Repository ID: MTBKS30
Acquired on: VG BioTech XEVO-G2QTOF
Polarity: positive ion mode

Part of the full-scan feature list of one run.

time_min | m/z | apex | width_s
0.82 | 206.887 | 7.0e2 | 2
1.34 | 262.086 | 2.0e2 | 4
1.34 | 82.027 | 1.0e2 | 6
1.36 | 100.040 | 6.9e1 | 6
1.45 | 84.044 | 1.6e2 | 6
2.28 | 103.052 | 2.3e2 | 3
2.28 | 135.045 | 6.6e1 | 5
2.28 | 120.080 | 2.7e3 | 3
2.30 | 145.023 | 7.2e1 | 10
5.39 | 169.085 | 1.3e3 | 7
5.39 | 449.226 | 3.2e2 | 5
5.39 | 467.245 | 2.3e2 | 4
5.39 | 467.227 | 9.7e1 | 11
5.49 | 125.058 | 4.3e1 | 5
5.51 | 123.081 | 8.0e1 | 11
5.56 | 486.253 | 1.9e2 | 7
5.79 | 169.086 | 1.4e3 | 7
5.79 | 1072.510 | 9.4e1 | 6
5.79 | 1055.488 | 7.1e1 | 2
5.79 | 337.164 | 6.3e1 | 6
5.81 | 567.227 | 1.2e3 | 6
5.81 | 433.241 | 2.8e2 | 6
5.81 | 1072.482 | 1.0e2 | 6
5.82 | 283.172 | 2.4e2 | 5
5.82 | 488.279 | 2.0e2 | 5
5.82 | 1035.504 | 1.0e2 | 6
5.82 | 549.212 | 9.4e1 | 5
5.84 | 487.267 | 5.3e2 | 6
5.84 | 1053.487 | 7.6e1 | 8
5.87 | 1090.504 | 8.1e2 | 5
5.87 | 1090.534 | 3.5e2 | 7
6.04 | 169.085 | 9.3e2 | 3
6.05 | 299.163 | 1.1e2 | 3
6.73 | 690.357 | 1.0e2 | 3
6.93 | 265.168 | 1.1e2 | 4
6.93 | 211.111 | 8.8e1 | 5
6.93 | 235.108 | 4.1e1 | 7
6.94 | 283.167 | 6.0e2 | 6
